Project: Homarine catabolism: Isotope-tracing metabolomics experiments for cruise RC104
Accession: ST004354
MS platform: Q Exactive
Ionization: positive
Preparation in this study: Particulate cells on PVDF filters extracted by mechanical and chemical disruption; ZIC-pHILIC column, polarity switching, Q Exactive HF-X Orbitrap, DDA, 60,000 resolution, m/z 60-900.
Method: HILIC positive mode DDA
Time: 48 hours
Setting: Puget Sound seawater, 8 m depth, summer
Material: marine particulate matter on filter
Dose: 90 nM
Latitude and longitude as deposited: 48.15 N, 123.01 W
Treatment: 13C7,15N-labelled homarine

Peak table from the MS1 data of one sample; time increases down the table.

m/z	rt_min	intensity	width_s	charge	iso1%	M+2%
416.249	2.39	1.7e4	5	-	-	-
138.066	2.39	1.7e4	40	-	-	-
227.139	2.39	1.7e4	6	-	-	-
109.076	2.39	1.7e4	25	-	-	-
346.186	2.39	1.6e4	11	-	-	-
290.196	2.39	1.6e4	49	-	-	-
344.206	2.39	1.6e4	14	-	-	-
132.065	2.39	1.5e4	11	-	-	-
248.149	2.39	1.5e4	19	-	-	-
121.065	2.39	1.4e4	8	-	-	-
198.112	2.39	1.3e4	31	-	-	-
140.107	2.39	1.3e4	37	-	-	-
137.060	2.39	1.3e4	12	-	-	-
290.207	2.39	1.2e4	8	-	-	-
118.086	2.41	6.4e4	37	-	-	-
292.139	2.41	4.2e4	40	-	-	-
60.064	2.41	4.0e4	6	-	-	-
380.191	2.41	4.0e4	8	-	-	-
84.058	2.41	4.0e4	117	-	-	-
101.108	2.41	2.7e4	9	-	-	-
329.279	2.41	2.7e4	12	-	-	-
154.086	2.41	2.4e4	9	-	-	-
219.122	2.41	2.4e4	9	-	-	-
94.546	2.41	1.9e4	26	-	-	-
188.139	2.41	1.9e4	6	-	-	-
144.102	2.41	1.9e4	41	-	-	-
142.086	2.41	1.8e4	43	-	-	-
98.072	2.41	1.5e4	32	-	-	-
225.121	2.41	1.5e4	10	-	-	-
191.111	2.41	1.4e4	35	-	-	-
126.091	2.41	1.3e4	41	-	-	-
212.128	2.41	1.1e4	21	-	-	-
408.222	2.44	4.4e4	8	-	-	-
315.300	2.44	1.6e4	29	-	-	-
124.112	2.46	3.8e4	11	-	-	-
270.154	2.46	2.3e4	10	-	-	-
153.091	2.46	2.2e4	15	-	-	-
125.096	2.46	2.1e4	29	-	-	-
165.068	2.49	2.8e4	65	-	-	-
124.041	2.49	2.6e4	34	-	-	-
166.046	2.49	1.9e4	35	-	-	-
95.044	2.49	1.7e4	126	-	-	-
152.107	2.49	1.6e4	10	-	-	-
253.128	2.49	1.3e4	9	-	-	-
120.972	2.49	1.2e4	65	-	-	-
235.913	2.49	1.0e4	44	-	-	-
330.263	2.49	9.5e3	19	-	-	-
298.096	2.51	3.5e4	29	-	-	-
88.095	2.51	1.7e4	43	-	-	-
215.087	2.51	9.6e3	38	-	-	-
122.006	2.54	1.6e4	34	-	-	-
223.117	2.56	9.2e3	40	-	-	-
247.165	2.58	7.8e3	10	-	-	-
299.100	2.58	7.7e3	21	-	-	-
143.154	2.61	1.5e4	109	-	-	-
168.946	2.61	7.9e3	145	-	-	-
175.096	2.63	3.1e4	56	-	-	-
166.064	2.63	3.0e4	43	-	-	-
210.133	2.63	2.5e4	46	-	-	-
158.165	2.63	1.7e4	117	-	-	-
212.033	2.63	9.2e3	81	-	-	-
256.059	2.63	8.6e3	145	-	-	-
213.094	2.63	8.0e3	6	-	-	-
186.944	2.66	1.3e4	29	-	-	-
143.048	2.66	7.9e3	72	-	-	-
128.082	2.68	1.8e4	46	-	-	-
111.039	2.68	8.2e3	62	-	-	-
89.071	2.71	2.4e4	37	-	-	-
260.112	2.71	1.6e4	28	-	-	-
228.144	2.73	1.7e4	35	-	-	-
79.022	2.76	6.6e4	31	-	-	-
113.071	2.76	1.5e4	46	-	-	-
99.100	2.76	9.3e3	27	-	-	-
213.094	2.76	8.3e3	6	-	-	-
124.059	2.81	1.2e4	30	-	-	-
124.097	2.88	2.4e4	25	-	-	-
170.970	2.88	1.3e4	39	-	-	-
127.050	2.88	1.2e4	32	-	-	-
114.055	2.88	1.0e4	47	-	-	-
216.096	2.88	7.9e3	40	-	-	-
215.089	2.90	9.0e3	38	-	-	-
124.041	2.96	1.4e4	24	-	-	-
166.097	2.96	9.4e3	36	-	-	-
154.097	2.96	8.9e3	40	-	-	-
265.079	2.96	7.6e3	31	-	-	-
148.097	3.00	2.7e4	11	-	-	-
268.147	3.00	7.8e3	18	-	-	-
84.058	3.08	3.7e4	38	-	-	-
148.097	3.08	3.1e4	22	-	-	-
153.066	3.08	8.1e3	30	-	-	-
233.914	3.08	7.6e3	68	-	-	-
83.056	3.18	1.8e4	24	-	-	-
160.097	3.18	1.3e4	98	-	-	-
475.296	3.23	8.7e3	167	-	-	-
215.089	3.25	7.9e3	7	-	-	-
210.079	3.27	4.5e4	47	-	-	-
255.137	3.32	2.0e4	28	-	-	-
266.146	3.35	1.1e4	21	-	-	-
215.089	3.35	7.9e3	7	-	-	-
84.058	3.37	3.5e4	21	-	-	-
140.082	3.37	1.0e4	61	-	-	-
155.118	3.37	7.7e3	138	-	-	-
87.056	3.40	1.1e4	47	-	-	-
83.056	3.45	1.6e4	13	-	-	-
125.038	3.52	1.7e4	128	-	-	-
134.081	3.55	1.9e4	25	-	-	-
135.080	3.55	8.6e3	58	-	-	-
270.154	3.57	2.0e4	31	-	-	-
210.110	3.57	1.7e4	19	-	-	-
279.045	3.59	3.4e4	32	-	-	-
74.061	3.59	2.4e4	41	-	-	-
171.099	3.59	1.3e4	26	-	-	-
253.128	3.59	1.2e4	29	-	-	-
192.123	3.59	1.1e4	82	-	-	-
139.073	3.62	2.2e4	29	-	-	-
228.232	3.62	1.4e4	167	-	-	-
245.095	3.62	8.8e3	91	-	-	-
179.064	3.62	7.8e3	183	-	-	-
199.188	3.62	7.5e3	13	-	-	-
124.112	3.64	3.0e4	39	-	-	-
111.055	3.64	2.4e4	46	-	-	-
125.096	3.64	1.6e4	37	-	-	-
279.137	3.64	8.7e3	56	-	-	-
93.045	3.67	6.7e4	39	-	-	-
299.080	3.67	1.1e4	30	-	-	-
215.088	3.67	1.1e4	20	-	-	-
166.107	3.67	8.6e3	60	-	-	-
157.097	3.69	2.2e4	36	-	-	-
171.121	3.69	1.8e4	28	-	-	-
153.091	3.69	1.6e4	32	-	-	-
257.063	3.69	1.5e4	26	-	-	-
216.096	3.69	1.3e4	20	-	-	-
126.046	3.69	1.3e4	20	-	-	-
187.126	3.69	9.3e3	110	-	-	-
178.072	3.72	1.9e4	27	-	-	-
148.097	3.72	8.3e3	22	-	-	-
126.055	3.72	7.8e3	70	-	-	-
344.138	3.72	7.7e3	30	-	-	-
223.117	3.74	1.4e4	36	-	-	-
257.113	3.74	9.5e3	38	-	-	-
213.094	3.74	8.0e3	16	-	-	-
111.039	3.74	7.7e3	27	-	-	-
137.059	3.76	1.8e4	32	-	-	-
255.112	3.76	1.7e4	33	-	-	-
152.117	3.76	9.2e3	41	-	-	-
131.081	3.76	8.2e3	143	-	-	-
257.119	3.76	7.7e3	38	-	-	-
221.095	3.79	1.9e4	33	-	-	-
193.008	3.79	1.7e4	25	-	-	-
150.055	3.79	1.5e4	24	-	-	-
215.089	3.79	1.1e4	20	-	-	-
205.107	3.79	1.0e4	23	-	-	-
268.154	3.79	7.9e3	15	-	-	-
168.065	3.81	1.5e4	24	-	-	-
256.116	3.81	1.3e4	29	-	-	-
211.108	3.81	1.1e4	62	-	-	-
286.176	3.81	7.8e3	55	-	-	-
253.106	3.84	5.1e4	29	-	-	-
141.066	3.84	2.8e4	32	-	-	-
256.110	3.84	1.3e4	19	-	-	-
255.106	3.84	1.2e4	32	-	-	-
190.126	3.84	1.1e4	46	-	-	-
121.024	3.84	1.1e4	23	-	-	-
310.149	3.84	1.1e4	20	-	-	-
282.118	3.84	8.6e3	45	-	-	-
142.086	3.86	1.7e4	44	-	-	-
255.119	3.86	8.6e3	35	-	-	-
132.056	3.86	8.4e3	100	-	-	-
131.162	3.86	8.1e3	107	-	-	-
84.058	3.88	3.7e4	30	-	-	-
240.170	3.88	8.5e3	169	-	-	-
156.954	3.88	8.1e3	26	-	-	-
168.069	3.88	7.8e3	29	-	-	-
127.043	3.91	2.2e4	26	-	-	-
128.071	3.91	2.0e4	42	-	-	-
290.171	3.91	1.6e4	48	-	-	-
384.402	3.93	1.5e4	86	-	-	-
119.060	3.93	1.0e4	33	-	-	-
213.094	3.93	9.2e3	20	-	-	-
132.102	3.95	5.9e4	48	-	-	-
145.097	3.95	2.6e4	33	-	-	-
130.059	3.95	1.2e4	33	-	-	-
294.144	3.95	1.1e4	32	-	-	-
144.065	3.98	4.1e4	133	-	-	-
215.139	3.98	1.9e4	58	-	-	-
253.118	3.98	1.5e4	36	-	-	-
331.197	3.98	1.0e4	44	-	-	-
125.036	4.00	6.7e4	29	-	-	-
128.046	4.00	6.1e4	27	-	-	-
127.049	4.00	6.1e4	27	-	-	-
98.060	4.00	1.5e4	36	-	-	-
130.053	4.00	1.4e4	25	-	-	-
128.053	4.00	1.2e4	27	-	-	-
129.056	4.00	9.9e3	26	-	-	-
258.279	4.00	9.3e3	164	-	-	-
131.056	4.03	3.2e4	27	-	-	-
84.058	4.05	3.1e4	7	-	-	-
129.050	4.05	1.1e4	38	-	-	-
251.106	4.05	8.1e3	52	-	-	-
126.077	4.07	9.2e3	49	-	-	-
